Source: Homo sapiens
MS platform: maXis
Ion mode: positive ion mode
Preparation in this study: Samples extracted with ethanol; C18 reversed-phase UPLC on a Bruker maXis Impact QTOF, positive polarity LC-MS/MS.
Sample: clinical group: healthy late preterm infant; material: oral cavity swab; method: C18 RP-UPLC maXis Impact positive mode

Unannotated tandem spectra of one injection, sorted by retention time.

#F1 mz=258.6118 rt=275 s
peak_mz: 216.0315, 215.0294, 197.0186, 179.0074, 164.0840, 163.0803, 160.9973, 106.0410, 105.0372, 95.0524
rel. int.: 399, 3925, 2198, 1099, 597, 3369, 678, 768, 9999, 489

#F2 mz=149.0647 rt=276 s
peak_mz: 149.0646, 106.0433, 105.0392, 95.0523, 77.0418
rel. int.: 1841, 819, 9999, 3894, 2566

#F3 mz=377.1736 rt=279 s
peak_mz: 313.1059, 295.0943, 258.1100, 215.0296, 206.0954, 197.0900, 197.0186, 179.0079, 145.0752, 105.0371
rel. int.: 2866, 5356, 9999, 7890, 1404, 1743, 4880, 2817, 1306, 2593

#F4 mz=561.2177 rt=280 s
peak_mz: 341.1012, 324.0916, 323.0904, 314.1096, 313.1048, 295.0951, 261.1184, 215.0293, 197.0182, 158.1235
rel. int.: 7392, 1559, 9999, 1174, 5571, 5029, 3398, 4204, 2447, 1337

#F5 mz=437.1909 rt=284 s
peak_mz: 437.1915, 435.2848, 417.2670, 378.1759, 377.1696, 317.1470, 215.0305, 149.0644, 131.0892, 105.0387
rel. int.: 2359, 9999, 1007, 652, 2120, 598, 713, 847, 563, 1132

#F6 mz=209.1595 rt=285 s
peak_mz: 149.0645, 106.0425, 105.0376, 95.0523, 77.0411
rel. int.: 4855, 391, 9999, 1197, 666

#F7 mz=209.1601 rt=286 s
peak_mz: 193.0842, 169.0816, 149.0648, 149.0386, 133.1030, 119.0909, 106.0413, 105.0374, 95.0512, 77.0405
rel. int.: 240, 200, 4751, 393, 218, 351, 485, 9999, 1140, 925

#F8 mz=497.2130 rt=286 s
peak_mz: 497.2126, 438.1923, 437.1918, 377.1664, 317.1450, 262.1205, 261.1168, 259.1011, 175.1174, 117.0726
rel. int.: 1263, 290, 1091, 704, 377, 1324, 9999, 375, 413, 461

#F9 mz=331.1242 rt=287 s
peak_mz: 331.1250, 215.0286, 150.0674, 149.0640, 106.0397, 105.0369
rel. int.: 2676, 282, 1084, 9999, 290, 2966

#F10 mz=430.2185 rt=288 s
peak_mz: 245.1458, 235.1390, 227.1337, 189.1173, 175.1166, 149.0650, 133.1051, 131.0888, 125.1000, 97.1060
rel. int.: 7704, 9999, 7665, 3818, 6757, 8734, 1490, 1555, 4814, 1795

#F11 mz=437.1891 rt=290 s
peak_mz: 435.2828, 435.2527, 435.1732, 377.1693, 246.1488, 245.1476, 235.1400, 228.1392, 227.1335, 125.0993
rel. int.: 5288, 4138, 9999, 1704, 3169, 2232, 2502, 1863, 2450, 1793

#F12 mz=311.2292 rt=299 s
peak_mz: 309.2108, 235.0890, 215.0284, 197.0174, 155.1106, 149.0637, 125.0631, 109.1036, 105.0367, 95.0877
rel. int.: 614, 2320, 1195, 875, 695, 9999, 717, 603, 7475, 648

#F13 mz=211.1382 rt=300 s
peak_mz: 151.1159, 150.0659, 149.0641, 106.0393, 105.0366, 95.0514, 79.0566, 77.0417
rel. int.: 206, 406, 4428, 710, 9999, 1348, 203, 657

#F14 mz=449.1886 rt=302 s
peak_mz: 449.1879, 447.2554, 247.0876, 233.0829, 227.1328, 215.0306, 193.1242, 149.0639, 125.0976, 105.0372
rel. int.: 9999, 922, 426, 413, 490, 429, 541, 443, 482, 658

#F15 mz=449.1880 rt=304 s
peak_mz: 449.1883, 447.2922, 447.2469, 334.1025, 333.1016, 245.1450, 233.0815, 149.0646, 125.1012, 105.0357
rel. int.: 9999, 242, 210, 222, 2365, 283, 283, 271, 256, 245

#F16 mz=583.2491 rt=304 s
peak_mz: 583.2480, 524.2336, 523.2280, 464.2102, 463.2024, 403.1801, 343.1612, 283.1377, 201.1328, 143.0887
rel. int.: 9999, 2402, 9164, 1529, 4548, 2737, 1400, 1291, 3496, 2868

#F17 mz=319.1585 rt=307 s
peak_mz: 319.1583, 215.0292, 197.1180, 197.0178, 189.0989, 151.0667, 150.0642, 149.0628, 145.0685, 105.0355
rel. int.: 9999, 537, 1672, 675, 608, 690, 1227, 1559, 496, 1119

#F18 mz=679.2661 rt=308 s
peak_mz: 391.0944, 387.2169, 367.1907, 366.1466, 365.1444, 354.1105, 353.1064, 351.2220, 338.1152, 337.1113
rel. int.: 249, 242, 244, 2285, 9999, 511, 3818, 709, 1034, 4870

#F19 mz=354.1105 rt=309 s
peak_mz: 354.1088, 352.2241, 351.2218, 267.0570, 215.0302, 197.0147, 149.0621, 135.0457, 121.0331, 105.0357
rel. int.: 9999, 3275, 3296, 2612, 5951, 3511, 4152, 2932, 3167, 6893

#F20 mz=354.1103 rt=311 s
peak_mz: 354.1083, 351.2183, 215.0271, 197.0186, 179.0063, 123.0807, 105.0334, 95.0886
rel. int.: 3450, 5145, 9999, 6231, 2460, 2524, 3227, 2427

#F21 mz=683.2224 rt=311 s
peak_mz: 387.2124, 369.2016, 367.1493, 366.1463, 365.1441, 354.1099, 353.2359, 353.1069, 338.1153, 337.1100
rel. int.: 993, 553, 420, 3237, 2917, 2032, 403, 9999, 853, 1803

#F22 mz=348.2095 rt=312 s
peak_mz: 239.0984, 215.0256, 211.0323, 197.0138, 165.0586, 149.0637, 133.1026, 121.0303, 113.0627, 105.0347
rel. int.: 576, 1195, 570, 756, 3213, 3672, 594, 2983, 9999, 1882

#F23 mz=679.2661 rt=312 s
peak_mz: 367.1486, 367.1197, 366.1445, 365.1436, 353.1094, 338.1154, 337.1114, 335.1918, 243.1082
rel. int.: 430, 212, 2546, 9999, 466, 1271, 5141, 206, 213

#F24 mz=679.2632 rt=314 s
peak_mz: 367.1752, 367.1393, 366.1459, 365.1434, 353.1074, 338.1146, 337.1110
rel. int.: 260, 369, 2325, 9999, 495, 880, 5488

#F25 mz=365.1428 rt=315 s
peak_mz: 365.1436, 363.2170, 285.0739, 267.0593, 215.0248, 197.0175, 149.0624, 105.0347, 91.0559, 81.0724
rel. int.: 9999, 894, 756, 490, 1754, 1276, 1800, 1160, 669, 485

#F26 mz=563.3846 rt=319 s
peak_mz: 563.3858, 561.3475, 447.2813, 353.1069, 337.1135, 323.1890, 261.1093, 251.1299, 233.0829, 227.1309
rel. int.: 9999, 808, 211, 188, 212, 219, 242, 203, 181, 198

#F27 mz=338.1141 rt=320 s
peak_mz: 338.1146, 336.2261, 215.0258, 197.0146, 179.0082, 173.1327, 160.9902, 149.0621, 145.1045, 105.0352
rel. int.: 9999, 2146, 3488, 3535, 3146, 2317, 2195, 4512, 2511, 5220

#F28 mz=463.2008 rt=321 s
peak_mz: 463.2021, 461.2998, 460.2892, 348.1230, 347.1162, 233.0832, 197.0171, 149.1027, 149.0618, 105.0349
rel. int.: 9999, 362, 124, 355, 2189, 355, 133, 120, 362, 256

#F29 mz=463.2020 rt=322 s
peak_mz: 463.2022, 461.2933, 461.2586, 461.1916, 348.1215, 347.1172, 233.0833, 215.0281, 149.0627, 105.0350
rel. int.: 9999, 349, 254, 156, 490, 2433, 495, 162, 294, 140

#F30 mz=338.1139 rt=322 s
peak_mz: 338.1149, 336.2308, 215.0269, 197.0157, 150.9855, 149.0607, 145.0205, 135.0830, 105.0352, 95.0518
rel. int.: 9999, 2022, 5458, 3786, 1858, 3715, 2211, 1835, 9575, 2117

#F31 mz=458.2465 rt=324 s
peak_mz: 389.2329, 347.1189, 261.1124, 247.0925, 233.0841, 227.1313, 163.0782, 150.0652, 149.0633, 105.0354
rel. int.: 1014, 992, 789, 795, 707, 724, 2575, 828, 9999, 3115

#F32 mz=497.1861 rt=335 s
peak_mz: 497.1856, 495.2877, 381.1011, 285.0720, 261.1128, 234.0881, 233.0832, 215.0254, 149.0626, 105.0343
rel. int.: 9999, 431, 1063, 1079, 3427, 485, 1018, 957, 497, 489

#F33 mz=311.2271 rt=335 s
peak_mz: 215.0259, 197.0128, 159.1198, 149.0619, 147.1173, 125.0983, 121.1025, 107.0867, 105.0706, 105.0354
rel. int.: 1059, 771, 466, 9999, 437, 615, 483, 473, 700, 4885

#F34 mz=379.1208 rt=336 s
peak_mz: 379.1216, 377.2343, 377.2036, 215.1323, 215.0260, 197.0155, 157.0205, 149.0620, 147.1200, 105.0329
rel. int.: 9999, 342, 401, 367, 748, 722, 422, 1323, 417, 722

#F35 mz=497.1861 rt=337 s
peak_mz: 497.1847, 367.1868, 285.0691, 277.0740, 261.1148, 233.0815, 215.0258, 149.0621, 145.1056, 133.0912
rel. int.: 9999, 344, 1085, 1089, 2226, 344, 646, 534, 393, 702

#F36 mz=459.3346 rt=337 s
peak_mz: 459.3345, 457.3172, 457.2575, 285.0684, 259.0928, 215.0265, 197.0129, 107.0869, 105.0340, 97.1047
rel. int.: 9999, 914, 856, 1011, 682, 1455, 740, 657, 947, 727

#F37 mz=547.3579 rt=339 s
peak_mz: 545.3522, 529.3378, 433.2978, 387.2434, 339.1161, 338.1141, 337.1090, 233.0820, 189.1183, 125.0980
rel. int.: 1238, 343, 331, 528, 294, 2361, 9999, 2088, 406, 517

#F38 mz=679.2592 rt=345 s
peak_mz: 367.2154, 367.1476, 366.1428, 365.1411, 365.0620, 338.1140, 337.1098
rel. int.: 370, 462, 2001, 9999, 270, 953, 5566

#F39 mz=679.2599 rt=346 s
peak_mz: 677.4529, 383.1809, 367.1475, 366.1433, 365.1407, 338.1117, 337.1083
rel. int.: 230, 291, 375, 2035, 9999, 863, 4868

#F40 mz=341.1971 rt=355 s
peak_mz: 341.1971, 285.1350, 269.1393, 215.0263, 197.0145, 164.0805, 163.0777, 149.0629, 106.0400, 105.0350
rel. int.: 2602, 305, 297, 610, 281, 904, 7182, 618, 513, 9999

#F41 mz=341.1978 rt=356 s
peak_mz: 341.1973, 335.1978, 285.1331, 195.0137, 164.0835, 163.0777, 149.0616, 109.1029, 106.0386, 105.0348
rel. int.: 1510, 262, 529, 287, 320, 8847, 585, 265, 421, 9999

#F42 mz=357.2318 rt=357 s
peak_mz: 355.2851, 229.0768, 215.0280, 179.0732, 163.0774, 163.0381, 161.0620, 149.0630, 121.0303, 105.0349
rel. int.: 1583, 687, 1063, 4812, 9999, 590, 674, 1250, 6874, 8158

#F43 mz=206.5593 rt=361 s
peak_mz: 197.0150, 179.0050, 168.9971, 150.9851, 149.0630, 121.0675, 105.0354, 95.0505, 77.0398
rel. int.: 5375, 2251, 2279, 3298, 762, 555, 9999, 2771, 1495

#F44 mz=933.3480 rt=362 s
peak_mz: 638.2436, 637.2394, 622.2330, 621.2324, 620.2332, 619.2300, 469.0512
rel. int.: 382, 1119, 244, 1172, 3676, 9999, 843

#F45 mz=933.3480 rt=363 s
peak_mz: 638.2435, 637.2393, 622.2329, 621.2313, 620.2326, 619.2297, 469.0505
rel. int.: 406, 1142, 232, 1124, 3601, 9999, 898

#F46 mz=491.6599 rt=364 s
peak_mz: 476.1136, 475.1105, 389.0940, 371.0840, 335.1025, 334.0997, 285.0674, 215.0249, 149.0613, 105.0349
rel. int.: 969, 3481, 1078, 1487, 1194, 9999, 1163, 1385, 7529, 5336

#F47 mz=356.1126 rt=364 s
peak_mz: 311.0842, 285.0661, 267.0575, 215.0253, 197.0148, 179.0041, 150.0650, 149.0614, 106.0377, 105.0348
rel. int.: 627, 375, 273, 1252, 813, 434, 422, 9999, 204, 4450

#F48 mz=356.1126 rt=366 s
peak_mz: 311.0820, 285.0652, 267.0564, 215.0250, 197.0144, 179.0050, 150.0650, 149.0612, 106.0386, 105.0344
rel. int.: 552, 395, 261, 1289, 861, 420, 479, 9999, 352, 5019

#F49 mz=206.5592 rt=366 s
peak_mz: 197.0138, 179.0030, 168.9982, 160.9928, 150.9846, 132.9754, 106.0390, 105.0357, 95.0504, 77.0403
rel. int.: 6069, 4174, 1368, 1471, 1721, 537, 578, 9999, 2038, 1867

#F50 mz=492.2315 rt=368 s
peak_mz: 476.1138, 475.1100, 389.0939, 371.0849, 335.1031, 334.0995, 285.0669, 215.0246, 149.0615, 105.0348
rel. int.: 869, 2905, 952, 1312, 1125, 9999, 943, 1296, 7167, 4038

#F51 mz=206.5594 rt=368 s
peak_mz: 198.0195, 197.0139, 179.0029, 168.9938, 160.9918, 150.9850, 106.0409, 105.0352, 95.0501, 77.0397
rel. int.: 802, 5385, 4724, 1280, 1473, 2383, 694, 9999, 1500, 1766

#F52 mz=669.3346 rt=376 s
peak_mz: 669.3340, 391.2401, 374.2340, 373.2287, 371.2134, 355.2177, 353.2048, 353.0879, 338.1101, 337.1074
rel. int.: 1725, 3684, 1828, 9999, 2286, 2149, 756, 774, 1308, 5488

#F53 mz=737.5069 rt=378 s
peak_mz: 737.5087, 735.4948, 735.4333, 735.3217, 734.4858, 734.3295, 674.3082, 371.2167, 184.0708, 149.0604
rel. int.: 9999, 193, 263, 367, 191, 618, 173, 145, 135, 230

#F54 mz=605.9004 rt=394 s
peak_mz: 603.3802, 366.1388, 365.1369, 338.1089, 337.1052, 261.1101, 177.1136, 144.0784, 133.0868, 89.0607
rel. int.: 1283, 2036, 9999, 1289, 5195, 3994, 1991, 1671, 2539, 2766

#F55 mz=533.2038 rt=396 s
peak_mz: 521.1514, 504.1431, 503.1401, 399.1133, 363.1333, 362.1300, 215.0243, 164.0801, 163.0768, 105.0343
rel. int.: 1139, 3032, 9999, 965, 964, 7729, 1250, 818, 7079, 9037

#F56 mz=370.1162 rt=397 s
peak_mz: 357.0433, 253.0167, 212.9860, 209.0281, 191.0153, 164.0797, 163.0766, 150.9853, 106.0382, 105.0344
rel. int.: 406, 2157, 637, 1154, 359, 441, 4174, 774, 594, 9999

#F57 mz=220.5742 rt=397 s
peak_mz: 215.0239, 209.0285, 197.0136, 179.0038, 168.9963, 160.9921, 150.9850, 106.0374, 105.0358, 95.0503
rel. int.: 9999, 771, 6948, 3579, 2990, 1654, 6489, 1043, 8393, 1457

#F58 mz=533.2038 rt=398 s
peak_mz: 521.1527, 504.1451, 503.1406, 399.1136, 363.1327, 362.1298, 215.0237, 197.0136, 163.0765, 105.0341
rel. int.: 940, 2364, 7363, 962, 714, 4841, 1650, 895, 6625, 9999

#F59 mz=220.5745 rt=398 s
peak_mz: 216.0275, 215.0235, 197.0140, 179.0024, 168.9948, 160.9926, 150.9845, 105.0354, 95.0502, 77.0400
rel. int.: 1493, 8813, 9696, 2008, 3315, 1056, 7358, 9999, 2199, 1539

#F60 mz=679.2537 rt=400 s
peak_mz: 676.9058, 676.4073, 367.1447, 366.1414, 365.1371, 339.1123, 338.1095, 337.1062
rel. int.: 347, 400, 207, 1660, 7177, 260, 1949, 9999

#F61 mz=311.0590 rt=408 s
peak_mz: 253.0200, 215.0223, 212.9910, 209.0248, 197.0134, 168.9971, 150.9834, 149.0606, 148.9936, 105.0345
rel. int.: 1039, 1136, 936, 1549, 1343, 1306, 2666, 9999, 571, 6747

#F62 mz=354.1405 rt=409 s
peak_mz: 352.2129, 343.1008, 215.0170, 199.0432, 164.0785, 163.0762, 149.0598, 106.0394, 105.0346, 95.0528
rel. int.: 323, 376, 314, 612, 381, 3188, 1451, 1025, 9999, 318

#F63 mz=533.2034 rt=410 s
peak_mz: 521.1510, 504.1438, 503.1401, 399.1135, 381.1026, 362.1302, 301.1111, 215.0242, 163.0765, 105.0344
rel. int.: 3259, 3051, 9335, 5815, 1352, 8227, 3435, 1348, 9999, 8056

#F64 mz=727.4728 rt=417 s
peak_mz: 725.4551, 724.9498, 724.4472, 291.2402, 247.2125, 177.1173, 144.0815, 133.0898, 121.0683, 89.0628
rel. int.: 2423, 4940, 5554, 4326, 6356, 5015, 2451, 9999, 2749, 5339

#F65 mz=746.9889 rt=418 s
peak_mz: 451.2422, 291.2394, 247.2125, 177.1172, 166.0954, 165.0959, 144.0815, 133.0897, 121.0684, 89.0625
rel. int.: 1918, 4672, 5556, 5219, 2079, 1748, 2207, 9999, 2158, 4936

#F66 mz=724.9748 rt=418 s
peak_mz: 407.2146, 291.2401, 247.2128, 177.1175, 166.0951, 165.0953, 144.0811, 133.0896, 121.0680, 89.0627
rel. int.: 1913, 5009, 6459, 5180, 2064, 2142, 2170, 9999, 2123, 5004

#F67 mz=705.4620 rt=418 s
peak_mz: 702.9344, 702.4319, 365.1459, 291.2399, 247.2123, 177.1172, 144.0816, 133.0898, 121.0682, 89.0627
rel. int.: 3635, 5142, 9999, 3142, 4376, 3281, 1912, 6818, 2027, 3497

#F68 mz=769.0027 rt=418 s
peak_mz: 451.2424, 291.2400, 247.2122, 221.1452, 177.1169, 166.0949, 144.0813, 133.0895, 121.0683, 89.0623
rel. int.: 2042, 5414, 6811, 2210, 5707, 2705, 2580, 9999, 2103, 5043

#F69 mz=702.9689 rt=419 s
peak_mz: 451.2467, 407.2191, 365.1497, 291.2429, 247.2153, 177.1191, 144.0827, 133.0912, 121.0696, 89.0637
rel. int.: 2243, 2099, 4836, 4785, 6801, 4414, 2751, 9999, 3071, 6098

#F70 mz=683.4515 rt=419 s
peak_mz: 681.4327, 680.9290, 680.4261, 291.2431, 247.2152, 177.1192, 144.0828, 133.0912, 121.0695, 89.0636
rel. int.: 3424, 7324, 9706, 4524, 6540, 4341, 2985, 9999, 3428, 5417

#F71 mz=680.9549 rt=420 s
peak_mz: 451.2469, 365.1496, 337.1178, 291.2428, 247.2153, 177.1194, 144.0829, 133.0912, 121.0695, 89.0636
rel. int.: 2573, 5727, 2269, 4819, 7162, 4392, 2462, 9999, 2951, 5532

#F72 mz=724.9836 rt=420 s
peak_mz: 451.2447, 291.2427, 247.2152, 221.1476, 177.1192, 166.0968, 144.0829, 133.0913, 121.0698, 89.0636
rel. int.: 2285, 5112, 6415, 1750, 5341, 2507, 3232, 9999, 2311, 5703

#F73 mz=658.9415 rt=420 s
peak_mz: 451.2468, 291.2427, 247.2154, 177.1193, 166.0973, 165.0974, 144.0831, 133.0910, 121.0695, 89.0638
rel. int.: 2562, 4997, 7658, 5592, 2433, 2035, 3034, 9999, 4101, 5889

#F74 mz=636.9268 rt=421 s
peak_mz: 451.2460, 291.2427, 247.2154, 177.1193, 166.0969, 165.0976, 144.0829, 133.0912, 121.0695, 89.0636
rel. int.: 2711, 4241, 7379, 4977, 2333, 2611, 2774, 9999, 3870, 6801

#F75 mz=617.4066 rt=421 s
peak_mz: 615.3867, 614.8856, 614.3848, 291.2426, 247.2154, 177.1191, 144.0827, 133.0911, 121.0697, 89.0636
rel. int.: 3083, 6778, 9999, 2906, 4643, 3131, 2147, 6598, 3074, 3473

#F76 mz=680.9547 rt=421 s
peak_mz: 366.1541, 365.1487, 337.1172, 291.2433, 247.2147, 177.1194, 144.0830, 133.0912, 121.0697, 89.0634
rel. int.: 2258, 9999, 4438, 3366, 4145, 3396, 2284, 6635, 2221, 3596

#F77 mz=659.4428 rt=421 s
peak_mz: 407.2204, 291.2429, 247.2151, 177.1188, 165.0976, 147.0860, 144.0824, 133.0908, 121.0690, 89.0636
rel. int.: 2289, 4675, 7515, 5025, 2542, 2207, 2507, 9999, 3841, 5942

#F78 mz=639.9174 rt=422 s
peak_mz: 639.9091, 637.4034, 636.9006, 636.3980, 291.2434, 247.2153, 177.1194, 133.0914, 121.0694, 89.0634
rel. int.: 9999, 721, 1764, 1402, 755, 1227, 929, 2081, 757, 1048

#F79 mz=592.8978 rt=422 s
peak_mz: 451.2450, 407.2185, 291.2419, 247.2143, 177.1190, 147.0853, 144.0821, 133.0911, 121.0688, 89.0631
rel. int.: 3711, 2987, 4513, 8522, 4541, 2893, 3139, 9999, 5353, 7771

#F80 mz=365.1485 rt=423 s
peak_mz: 365.1487, 243.1077, 163.0833, 105.0368
rel. int.: 9999, 736, 309, 1069

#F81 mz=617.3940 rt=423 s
peak_mz: 617.3913, 615.3885, 614.8843, 614.3816, 319.2353, 291.2431, 247.2137, 177.1196, 133.0909, 89.0635
rel. int.: 9999, 693, 1257, 1969, 1920, 602, 892, 662, 1218, 835

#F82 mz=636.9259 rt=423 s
peak_mz: 451.2452, 338.1210, 337.1159, 291.2425, 247.2140, 177.1185, 144.0825, 133.0910, 121.0692, 89.0636
rel. int.: 2950, 3065, 9048, 5120, 7145, 5845, 3894, 9999, 5154, 6287

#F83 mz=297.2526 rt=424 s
peak_mz: 170.1319, 169.1284, 155.1490, 135.1212, 109.1051, 107.0886, 95.0895, 93.0728, 81.0734, 79.0572
rel. int.: 934, 9999, 2488, 1366, 2264, 947, 4389, 1212, 3156, 1108

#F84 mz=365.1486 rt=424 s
peak_mz: 365.1482, 243.1099, 215.0253, 197.0205, 179.0073, 163.0787, 161.0016, 149.0661, 105.0388, 89.0622
rel. int.: 9999, 612, 293, 290, 383, 351, 254, 360, 1252, 299

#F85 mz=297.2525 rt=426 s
peak_mz: 251.2462, 184.1479, 183.1447, 169.1651, 169.1289, 135.1219, 121.1064, 109.1050, 95.0893, 81.0739
rel. int.: 1616, 1338, 9999, 3564, 605, 622, 683, 1476, 2502, 1413

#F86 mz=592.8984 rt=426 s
peak_mz: 451.2451, 297.2523, 291.2424, 247.2150, 183.1449, 177.1187, 144.0827, 133.0906, 121.0697, 89.0634
rel. int.: 2894, 2965, 3292, 6292, 4445, 4750, 3451, 9999, 4518, 8802

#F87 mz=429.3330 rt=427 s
peak_mz: 429.3331, 387.1956, 371.2225, 370.1847, 369.1851, 353.2136, 351.1757, 207.0584, 149.0646, 105.0387
rel. int.: 9999, 136, 265, 244, 1070, 177, 316, 114, 159, 111

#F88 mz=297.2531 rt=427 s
peak_mz: 251.2470, 183.1449, 169.1648, 153.1338, 135.1214, 109.1056, 95.0895, 93.0736, 83.0895, 81.0734
rel. int.: 2320, 9999, 3215, 5454, 2302, 2445, 3950, 2320, 1999, 2444

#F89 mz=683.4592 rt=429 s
peak_mz: 683.4600, 681.4410, 367.1577, 366.1548, 365.1501, 338.1218, 337.1186, 177.1192, 133.0923, 89.0643
rel. int.: 9999, 173, 210, 990, 903, 313, 437, 298, 633, 363

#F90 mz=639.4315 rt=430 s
peak_mz: 639.4320, 637.3962, 636.9009, 636.4036, 247.2163, 177.1207, 166.0974, 133.0922, 121.0711, 89.0643
rel. int.: 9999, 107, 136, 185, 128, 264, 121, 489, 146, 283

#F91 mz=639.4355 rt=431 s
peak_mz: 639.4341, 636.9114, 636.4062, 261.2327, 177.1216, 166.0984, 144.0864, 133.0921, 121.0714, 89.0642
rel. int.: 9999, 193, 321, 288, 511, 183, 181, 958, 359, 648

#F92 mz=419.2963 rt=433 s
peak_mz: 419.2968, 415.1990, 371.2287, 353.2166, 301.1551, 293.1515, 215.0361, 163.0828, 133.0935, 105.0381
rel. int.: 9999, 136, 733, 434, 370, 532, 125, 1257, 145, 891

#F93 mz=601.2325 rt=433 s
peak_mz: 601.2319, 480.1951, 479.1901, 382.1160, 381.1125, 365.1540, 234.0929, 233.0902, 177.1198, 133.0920
rel. int.: 9999, 194, 743, 529, 2693, 217, 229, 2186, 212, 321

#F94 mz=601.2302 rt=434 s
peak_mz: 601.2300, 480.1959, 479.1889, 382.1130, 381.1114, 365.1517, 233.0892, 177.1201, 133.0915, 89.0646
rel. int.: 9999, 253, 1167, 433, 2236, 209, 1849, 199, 265, 222

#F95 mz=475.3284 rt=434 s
peak_mz: 475.3278, 473.3659, 472.8215, 472.3173, 450.3082, 449.1813, 251.0923, 177.1215, 133.0903, 89.0642
rel. int.: 9999, 4355, 2160, 2995, 377, 516, 369, 352, 1111, 898

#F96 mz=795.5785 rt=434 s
peak_mz: 795.5785, 793.5640, 793.5062, 792.6273, 133.0916, 89.0646
rel. int.: 9999, 163, 71, 68, 190, 63

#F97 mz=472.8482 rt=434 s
peak_mz: 450.3074, 333.1931, 277.1070, 251.0810, 221.1489, 177.1215, 166.0981, 133.0917, 89.0638, 85.1061
rel. int.: 2133, 2146, 2294, 1800, 2441, 3070, 1775, 9999, 8950, 5387

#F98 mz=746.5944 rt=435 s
peak_mz: 746.5953, 730.5714, 729.5677, 265.1766, 221.1476, 177.1204, 133.0920, 117.0967, 89.0642, 85.1052
rel. int.: 4458, 1233, 2329, 811, 1296, 4968, 9999, 989, 3237, 781

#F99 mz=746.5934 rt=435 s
peak_mz: 746.5925, 730.5659, 729.5640, 221.1480, 177.1194, 133.0917, 117.0964, 113.1377, 89.0641, 85.1053
rel. int.: 5346, 1106, 2145, 1125, 4929, 9999, 807, 940, 4543, 1144

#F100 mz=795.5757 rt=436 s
peak_mz: 795.5764, 793.5624, 792.6255, 177.1200, 133.0909, 89.0647
rel. int.: 9999, 101, 81, 62, 105, 52
